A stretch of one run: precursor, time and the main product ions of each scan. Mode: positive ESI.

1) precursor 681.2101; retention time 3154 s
Peak m/z	intensity
177.1909	13
207.7734	11
221.1251	20
251.7244	36
273.8382	22
295.7512	6
309.1934	15
313.3657	13
316.9568	8
318.1204	14
319.8258	11
339.3267	9
341.8552	40
362.0483	6
363.7363	39
385.7992	20
493.5661	6
560.4611	8
564.5770	6
569.1063	100
593.5220	8
606.4256	6
627.9976	9
636.8753	21
637.9709	12
659.0424	28
659.6963	14
665.3836	7

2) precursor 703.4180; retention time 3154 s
Peak m/z	intensity
177.1262	7
221.2241	8
229.9098	5
265.2148	5
273.8995	7
295.6891	7
309.2920	4
317.7997	3
339.2792	6
355.0277	4
376.7975	4
383.4459	4
398.9345	8
560.6686	3
569.1496	36
570.0955	5
650.1243	6
671.9189	6
672.7211	4
684.4427	5
685.4713	9
693.0880	18
694.1973	100
695.1833	15
696.2284	3

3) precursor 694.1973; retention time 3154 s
Peak m/z	intensity
177.2015	12
229.7650	12
238.2262	10
265.2872	27
273.6943	30
282.3092	25
333.0002	10
339.4037	28
354.7984	15
361.8916	14
376.1689	17
414.3731	12
415.3568	14
420.8375	12
442.7492	14
471.0512	11
472.1926	13
547.6437	12
550.7768	10
553.0878	21
560.5313	22
568.9465	100
569.6981	57
571.2673	17
640.0289	11
650.2044	18
672.2679	16
679.3878	11

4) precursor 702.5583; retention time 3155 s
Peak m/z	intensity
221.2151	14
243.1888	6
265.1860	14
309.2853	6
317.8812	8
353.3478	8
354.7900	9
355.6565	7
376.9661	15
383.4079	9
398.8586	10
506.4377	6
516.0840	7
569.0989	71
570.0765	11
649.8845	9
650.5067	6
651.3563	7
652.4343	6
672.2192	14
673.4036	8
683.5782	12
684.6470	13
685.6573	13
691.4382	11
692.2211	11
693.8124	100
694.7294	41

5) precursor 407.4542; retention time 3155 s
Peak m/z	intensity
361.4408	100
362.3921	10
389.0343	6
390.0881	3
391.3632	3
400.0018	3

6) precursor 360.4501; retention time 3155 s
Peak m/z	intensity
294.0424	29
315.1545	100
333.7950	67
343.0192	40
344.3220	44

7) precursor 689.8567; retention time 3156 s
Peak m/z	intensity
177.1230	11
221.0927	10
229.8048	9
251.8144	8
265.1828	6
273.8056	13
282.3109	4
309.2665	5
317.9334	6
319.9351	5
339.7736	4
341.9617	16
353.2393	4
357.3619	9
363.7445	10
386.0199	13
408.0111	9
430.0590	3
525.4527	4
560.2072	4
569.1362	54
570.1373	6
637.2945	16
659.2381	13
672.0606	8
673.1570	4
680.9763	100
681.7028	42

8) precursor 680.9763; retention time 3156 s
Peak m/z	intensity
207.9958	17
221.1134	18
229.7662	38
267.2486	6
272.8197	11
273.8949	22
295.7053	12
319.7978	24
338.8449	8
341.9183	17
357.1948	9
363.7082	27
386.0453	22
407.9225	25
515.6874	8
537.9957	8
546.8408	16
560.1884	14
561.7850	6
568.9925	100
569.6002	9
570.2903	10
596.3813	9
605.9901	17
615.8779	6
628.0560	14
659.2566	32
665.5311	11

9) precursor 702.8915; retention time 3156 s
Peak m/z	intensity
177.2264	22
221.1895	31
265.2784	17
273.8462	30
282.2563	10
309.3098	15
317.7932	16
353.2254	10
355.0266	11
376.7259	11
383.3938	16
397.4152	10
398.7534	12
420.9124	13
568.8856	79
569.6132	57
649.9648	21
650.7347	20
672.2608	20
673.2532	17
683.4555	27
684.6011	18
685.5412	15
686.4984	13
692.3499	21
693.4499	67
694.0935	100
694.7287	93

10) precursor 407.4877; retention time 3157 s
Peak m/z	intensity
360.3850	100
361.3503	25
362.3951	3

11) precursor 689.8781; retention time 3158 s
Peak m/z	intensity
177.0928	8
221.1485	9
265.1780	7
273.8213	11
309.2564	5
313.3077	8
319.8883	6
342.0136	13
353.3984	3
357.3752	9
363.9877	13
385.8185	8
407.9036	9
429.9372	3
524.5627	4
546.9184	3
560.1290	4
568.8951	28
569.6445	24
583.8771	3
627.9347	4
637.2374	10
659.1457	13
660.2776	5
671.6595	3
672.6246	5
681.2230	100
682.2618	9

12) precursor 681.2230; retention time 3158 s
Peak m/z	intensity
199.1832	16
243.1273	13
251.7289	23
265.2120	15
273.7704	28
283.2021	9
295.7320	19
309.3492	12
313.1810	29
317.3823	17
320.1056	14
326.3650	9
339.7218	11
341.7407	42
357.0158	22
363.8845	32
385.7566	12
407.9499	15
474.0036	13
524.8535	16
537.8194	9
547.1531	9
560.7803	24
569.0676	100
571.2245	11
614.9863	13
637.7604	16
659.1539	27

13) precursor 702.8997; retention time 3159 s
Peak m/z	intensity
177.2180	8
221.1526	11
251.7472	7
265.2523	5
273.7100	11
309.1316	6
317.7732	5
355.1003	5
376.7128	6
397.2851	5
399.0900	7
421.0136	6
442.9115	6
471.8227	6
569.1198	48
570.0598	8
649.9141	6
650.5150	7
671.9678	7
672.8098	10
679.5751	5
683.5103	11
684.7520	9
685.7018	8
691.9152	7
693.1596	28
694.2186	100
695.2180	10

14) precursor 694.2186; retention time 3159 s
Peak m/z	intensity
177.0506	21
207.8360	20
220.9144	19
240.1978	10
243.2630	8
251.8137	11
274.0713	12
283.2355	19
317.8300	16
326.3347	13
353.1627	15
354.9243	21
383.3233	15
397.2235	8
470.7453	8
493.8765	9
552.4766	10
559.2429	11
560.0989	10
568.9766	100
569.6534	31
574.8953	8
584.0747	10
603.4220	9
640.6844	9
650.1024	24
661.0576	12
672.0429	21

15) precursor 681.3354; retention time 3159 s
Peak m/z	intensity
221.2099	3
385.7418	4
546.9271	8
547.6713	5
569.1356	8
628.0792	3
662.9996	13
663.6154	100
664.5582	42
672.1602	29
673.2322	5

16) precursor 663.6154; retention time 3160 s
Peak m/z	intensity
551.3422	16
552.4352	6
607.5219	100
608.4824	30

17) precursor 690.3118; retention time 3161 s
Peak m/z	intensity
177.1125	5
221.1532	6
251.9226	8
265.2148	5
273.7363	7
295.7842	5
309.1769	3
313.2836	6
341.9928	6
357.4113	6
363.7966	6
385.9644	7
407.9113	4
568.9568	21
569.6216	15
637.1862	8
658.9483	4
659.8015	6
672.3713	7
673.2478	3
681.2672	100
682.2395	11

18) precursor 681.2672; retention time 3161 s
Peak m/z	intensity
177.2004	36
199.2029	15
221.1522	50
229.7508	35
251.7398	55
265.1763	37
273.6956	27
282.3230	15
309.2957	23
313.3336	27
319.8335	47
341.9880	76
357.3681	43
363.9554	54
386.3439	24
407.6570	13
441.4874	18
495.9731	14
524.5670	28
527.2878	13
546.9902	16
560.4254	21
568.8054	100
569.6070	38
637.2405	37
652.6794	18
658.9201	43
659.9418	26

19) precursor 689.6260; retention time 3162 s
Peak m/z	intensity
177.0770	13
221.1873	15
229.8125	16
265.1520	11
273.8632	18
309.2555	12
313.2919	13
317.9114	9
341.9251	20
353.2888	7
357.3342	13
364.0305	23
385.9072	17
407.8497	12
429.9313	7
547.0671	9
569.1623	83
570.0841	15
584.2057	8
628.1813	8
636.9571	13
637.7366	14
659.3486	21
671.3130	9
672.5493	17
679.7883	8
680.9547	100
681.7250	43

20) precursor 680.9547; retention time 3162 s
Peak m/z	intensity
160.9989	13
177.1934	34
229.9116	36
266.3201	10
273.7835	21
284.2970	13
309.2266	21
313.3163	19
317.9720	14
319.8354	41
326.1456	11
341.9330	33
371.4021	15
385.9881	15
426.9710	12
539.9302	11
560.4240	29
563.0217	12
568.9937	100
569.7838	20
577.1490	11
592.8265	11
615.3021	31
627.7426	14
637.0015	37
640.0364	13
649.6765	14
659.1695	20

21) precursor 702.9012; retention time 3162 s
Peak m/z	intensity
177.1657	8
221.1525	11
229.8372	10
251.7206	7
265.0885	9
273.8206	12
295.6850	9
309.2970	7
355.0300	9
377.0349	12
399.1149	6
420.9012	5
515.6081	5
560.5992	10
569.1314	55
570.1011	8
649.9850	9
651.0684	8
672.1673	12
673.1424	5
679.4051	5
683.5633	10
684.6964	20
685.7161	12
691.9133	6
693.1296	27
694.2656	100
695.2587	14

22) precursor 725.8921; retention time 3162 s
Peak m/z	intensity
207.8825	6
221.2342	15
265.2187	11
273.8977	9
309.2198	9
326.3354	8
333.9655	7
339.7095	7
341.3738	18
353.3232	6
355.7101	16
368.4523	6
377.9935	26
385.2833	14
399.8791	13
421.8595	9
449.8064	7
582.1194	6
591.1967	47
591.9658	6
642.0262	6
673.3975	17
695.0760	13
707.5202	9
708.8238	19
716.0931	13
717.1998	100
718.2631	9

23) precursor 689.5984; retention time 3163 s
Peak m/z	intensity
177.1858	10
221.2195	14
251.8101	10
265.1962	8
282.1722	5
295.8051	10
309.3121	8
313.2789	12
319.9712	6
341.7797	10
353.1997	6
357.3203	17
364.0107	18
385.9671	14
407.7602	9
472.0602	6
524.6618	7
569.1191	55
615.1638	5
637.2112	17
638.1395	5
658.9786	11
659.7552	10
672.7473	9
679.1845	7
680.1426	5
681.2443	100
682.1534	7

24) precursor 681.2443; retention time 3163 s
Peak m/z	intensity
199.2068	11
221.1815	22
230.0827	9
251.9847	11
265.2910	12
273.9658	19
283.3042	9
295.8820	18
309.3486	15
313.3725	10
319.7690	8
339.7723	12
341.9077	22
357.3214	10
360.8335	8
363.9175	42
385.8135	14
397.3732	12
407.8125	8
438.3963	7
451.0797	10
524.8840	13
568.9996	100
577.3051	7
615.1330	26
627.8557	11
637.2380	33
657.0928	7

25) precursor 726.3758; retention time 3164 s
Peak m/z	intensity
177.1512	9
229.8284	8
265.2806	8
273.7682	5
309.3102	6
317.7304	4
326.2460	4
341.2923	10
353.2943	4
355.9280	14
377.8681	7
385.4217	13
399.9375	7
421.9361	4
451.1114	4
537.9653	5
582.1389	5
591.1832	40
619.7181	4
663.8191	4
673.4286	12
694.9931	6
695.8835	13
708.3345	11
709.2804	7
716.0948	6
717.2805	100
718.3342	6

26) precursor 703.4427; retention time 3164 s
Peak m/z	intensity
177.2179	6
221.1099	10
229.7801	9
251.8230	8
265.2356	6
273.7196	5
295.8499	7
317.7274	4
354.9294	5
383.4350	5
552.9702	4
560.3168	6
568.9721	28
569.6094	18
640.8587	4
650.3698	12
671.8398	6
672.8729	6
673.8000	4
684.6028	10
685.3832	6
686.2293	6
692.3325	6
693.4006	32
694.2828	100
695.2236	26
696.5029	5
701.7698	4

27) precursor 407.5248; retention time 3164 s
Peak m/z	intensity
360.4358	100
361.4362	24
362.3750	3

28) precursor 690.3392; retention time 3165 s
Peak m/z	intensity
177.1816	4
221.2655	7
229.7507	4
251.7987	4
265.1387	4
273.8304	8
295.8503	4
309.2668	4
313.3488	6
341.9176	7
353.2267	3
357.2999	6
363.9435	7
385.9414	7
547.0839	3
569.1290	28
570.1358	5
636.9649	4
637.6664	4
659.3002	9
671.3456	4
672.4315	4
679.8259	5
681.1901	100
682.2144	10

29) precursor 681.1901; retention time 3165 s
Peak m/z	intensity
199.1062	14
221.2088	29
243.1677	31
251.7576	41
265.2224	23
273.7287	45
295.9528	17
309.2862	12
313.6982	12
319.9129	25
341.9994	34
357.1006	15
364.0371	44
397.2860	13
407.7951	26
450.2814	11
524.4717	9
561.0734	11
568.9376	100
569.6375	43
583.7606	11
608.9680	10
614.9564	20
621.3694	10
637.1804	61
659.0403	26
665.4838	11
671.1251	14

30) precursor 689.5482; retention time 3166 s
Peak m/z	intensity
177.1363	11
207.7903	7
221.2016	15
251.7227	14
265.1901	6
273.7880	10
282.2929	5
295.8214	9
309.3037	8
313.2284	11
319.9330	6
341.7675	12
353.2017	8
357.3490	10
363.9158	18
385.9431	12
407.8819	11
546.9041	6
568.8925	32
569.7210	29
637.2480	18
659.0190	10
659.7383	6
672.6988	12
679.2056	5
680.4871	7
681.2346	100
682.1858	5

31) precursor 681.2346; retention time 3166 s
Peak m/z	intensity
219.1529	7
221.2092	25
240.2809	7
251.7455	29
265.0342	20
273.7765	15
309.3104	19
316.8365	10
319.9711	14
341.9124	34
357.3288	21
386.0104	41
401.3104	10
428.4501	7
441.2430	9
484.4416	10
494.3915	7
516.6001	8
529.4061	10
560.8287	17
569.1631	100
591.0378	7
615.2040	10
636.9205	11
652.5723	15
659.1965	26
661.6279	12
671.3460	12

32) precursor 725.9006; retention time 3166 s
Peak m/z	intensity
177.0938	15
221.2379	22
251.7910	18
265.1861	11
273.8831	22
309.2601	12
317.7946	8
333.7278	8
341.1860	20
353.3614	12
355.9984	26
377.8344	12
385.4113	15
399.9867	13
421.9924	14
493.8675	8
590.9437	38
591.6094	35
650.9720	8
664.2940	9
672.9752	10
673.7073	15
695.0341	17
695.8570	12
708.3428	14
716.4518	16
717.2556	100
718.1223	12

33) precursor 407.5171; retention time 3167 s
Peak m/z	intensity
360.4153	100

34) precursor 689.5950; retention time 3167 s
Peak m/z	intensity
177.2016	14
229.7419	14
251.7936	19
265.2694	16
273.8185	18
295.7842	14
309.3128	10
313.2372	12
317.6898	9
319.9001	10
341.7916	14
353.2530	9
357.1382	15
364.0014	25
385.9703	15
408.1383	9
524.6599	10
560.5793	8
568.8834	47
569.6388	33
628.3218	8
637.0379	17
637.7199	15
659.2361	21
672.4578	10
679.3391	11
681.0423	100
681.7349	39

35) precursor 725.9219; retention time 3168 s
Peak m/z	intensity
177.1855	19
199.2299	9
207.8765	9
221.1670	30
265.2273	18
273.7818	17
282.2703	8
295.8896	17
309.2787	12
333.7981	8
340.6586	10
341.3459	24
353.2921	10
355.7477	23
356.4343	8
378.0256	23
385.3448	21
399.7080	18
421.8684	14
552.4814	10
591.0898	82
592.0051	13
673.2487	24
695.3050	22
696.4186	11
708.3900	19
716.9662	100
717.6425	47

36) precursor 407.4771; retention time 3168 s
Peak m/z	intensity
360.3800	100
361.4057	26

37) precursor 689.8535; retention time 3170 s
Peak m/z	intensity
177.1283	9
221.1397	15
229.8802	8
251.7731	14
265.0941	12
282.3336	6
309.2968	8
317.7274	7
341.9548	17
353.3756	7
357.3490	11
363.7421	9
385.9136	13
407.6598	5
537.9712	5
560.7337	6
569.1857	57
570.0746	7
628.2851	7
636.9308	15
637.7123	6
659.2925	15
671.3574	10
672.5471	10
679.0450	5
679.7659	11
680.9590	100
681.7204	50

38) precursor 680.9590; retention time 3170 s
Peak m/z	intensity
177.1619	14
221.2402	12
229.9300	16
265.3153	17
273.8661	12
295.8160	21
309.3179	10
317.7342	10
319.7188	8
342.0789	32
353.4252	7
357.4361	26
361.8494	8
363.7194	44
385.8630	27
429.7682	9
502.7138	11
515.7696	9
524.8181	18
546.8098	8
560.5905	11
564.3207	7
569.0364	100
615.2859	7
628.4378	8
636.8265	22
637.4404	10
659.2160	16

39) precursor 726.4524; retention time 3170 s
Peak m/z	intensity
177.1647	9
221.1688	10
229.7977	8
251.8090	9
265.1810	7
309.2968	8
317.8604	5
326.3267	5
333.7728	5
341.1514	12
353.2440	5
356.0123	13
378.0328	11
383.8878	5
385.2895	8
399.9467	8
421.8977	6
553.8705	5
590.9184	31
591.6354	24
672.9437	7
673.7473	11
695.3201	13
696.4241	9
708.2332	7
709.3320	7
716.9090	100
717.7198	52

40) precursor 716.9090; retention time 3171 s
Peak m/z	intensity
221.2212	44
229.9044	21
273.9305	53
283.3145	21
331.9321	19
334.0508	25
353.3865	25
355.9533	39
377.7879	38
385.2215	91
397.3672	33
399.7616	21
428.2286	27
441.4485	18
445.0058	18
508.4950	28
538.1072	26
574.5309	19
582.3106	24
590.9540	100
591.6470	32
596.3897	23
606.8046	19
651.2050	24
652.0004	26
673.3005	42
695.0676	65
696.3842	19

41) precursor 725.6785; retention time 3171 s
Peak m/z	intensity
177.1081	19
221.1023	24
229.8790	24
251.7411	33
265.0626	20
274.2922	10
282.2633	11
309.2003	15
326.3195	10
333.7599	13
341.4182	18
353.2830	12
356.2273	28
377.9961	25
385.2673	22
399.9436	20
421.7051	11
509.8524	10
552.6269	9
590.9473	72
591.7258	71
672.9421	28
673.6868	21
695.2536	33
708.3865	20
709.1397	13
716.1352	19
717.2404	100

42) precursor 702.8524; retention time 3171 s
Peak m/z	intensity
177.1958	15
221.2758	15
229.7544	11
265.1371	7
273.8913	17
295.6764	14
309.3096	8
317.8855	8
339.3155	13
353.1702	8
376.8569	9
383.4692	11
397.2914	8
406.1206	7
560.5938	11
569.0920	65
570.0800	9
649.9708	9
650.7413	15
671.9003	9
672.8638	15
683.5616	26
684.4827	14
685.5046	16
686.5781	15
692.7657	30
694.0405	100
694.8129	57

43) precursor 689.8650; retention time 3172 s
Peak m/z	intensity
221.2662	11
229.8088	12
251.8918	13
265.2077	10
282.2957	6
295.8015	10
309.2828	6
313.2279	9
317.7964	8
319.9348	6
341.8243	15
357.1422	12
364.0325	13
385.7641	7
407.9732	11
547.2311	5
568.8748	35
569.6174	29
628.0727	7
637.0167	10
637.6489	10
658.9587	10
659.7191	9
671.9340	11
672.7751	8
679.3110	11
680.6122	26
681.3596	100

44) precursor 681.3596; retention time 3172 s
Peak m/z	intensity
177.2126	37
243.1072	16
251.8039	29
265.1630	34
273.7833	21
295.7698	8
309.1474	18
313.1577	17
319.9307	9
339.6708	12
341.9709	30
353.3281	13
357.3818	16
363.6511	21
385.9142	22
480.3502	9
485.3478	9
493.8992	9
540.1933	9
546.9337	14
560.9136	16
569.1346	100
577.2955	10
593.4709	12
615.2109	10
637.0508	16
658.9255	18
670.3947	12

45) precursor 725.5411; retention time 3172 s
Peak m/z	intensity
177.1358	28
221.2059	39
251.8033	25
265.1895	24
282.2793	11
295.7333	27
309.2332	18
333.9166	22
341.3863	23
353.1340	13
355.7194	24
356.4409	16
377.8101	32
385.3222	28
399.7332	20
493.8156	14
582.1008	12
590.8683	82
591.6398	61
664.3820	15
673.0143	22
673.8078	16
695.3087	35
696.4003	22
708.2097	26
709.2777	20
716.9578	100
717.7587	45

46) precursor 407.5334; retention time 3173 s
Peak m/z	intensity
360.3989	100
361.4166	22

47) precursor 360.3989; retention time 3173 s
Peak m/z	intensity
309.2508	27
343.1063	72
344.2686	100

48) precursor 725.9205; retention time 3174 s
Peak m/z	intensity
177.1831	14
221.1912	20
229.8202	16
251.8147	12
265.2853	14
273.8430	15
295.9185	15
309.2369	11
326.3520	8
333.9710	9
341.3300	16
353.2233	9
355.7661	16
378.0506	25
385.3950	17
399.7857	11
421.9889	10
552.5451	10
591.1766	87
592.2371	12
663.9219	8
673.2902	22
694.9717	12
695.8049	15
708.1886	11
716.2393	26
717.2614	100
718.2354	8

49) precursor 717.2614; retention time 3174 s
Peak m/z	intensity
177.1384	25
205.2341	12
221.1594	16
229.1141	19
243.3081	14
307.2017	13
309.3513	17
317.7873	14
356.2327	36
377.8694	39
384.8635	21
399.9030	12
450.0251	13
481.5240	14
546.8754	20
552.6893	15
560.4826	20
575.5346	12
590.9188	100
591.6471	27
619.8507	25
628.8177	19
640.9148	14
663.9939	46
672.8790	42
673.6445	40
689.6581	16
695.4905	39

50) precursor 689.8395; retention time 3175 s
Peak m/z	intensity
177.1171	9
221.1561	14
251.8160	13
265.2811	10
295.8237	6
309.2840	5
313.3869	10
319.9887	8
339.8451	5
341.8682	9
357.2826	10
363.9254	15
385.9524	10
407.7877	8
524.7398	5
568.9009	32
569.6392	25
637.2983	13
638.2299	5
659.0327	11
659.7798	5
670.8254	8
671.7885	11
672.7219	10
679.2386	23
680.3567	11
681.2298	100
682.1068	10

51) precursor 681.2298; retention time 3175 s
Peak m/z	intensity
177.1681	37
199.0953	19
207.8730	19
251.8435	30
265.1975	26
272.8239	13
282.3102	17
295.7811	35
317.7147	24
319.7768	13
326.3102	17
327.2741	15
339.7712	22
341.7119	39
353.2489	17
357.2531	22
364.0809	48
385.7849	12
515.9534	28
524.9693	18
547.1227	19
568.8763	100
569.6461	85
608.3299	13
627.8914	20
637.1033	49
659.0359	45
670.4857	25

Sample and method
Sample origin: Halococcoides cellulosivorans
MS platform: LTQ XL
Material: archaeal biomass lipid extract
Setting: hypersaline lake isolate
Data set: Lipidome of archaea From Hypersaline Lakes2
Keywords: amylolytic natronoarchaea, sulfur-respiring haloarchaea, hypersaline lakes, lipids, archaea
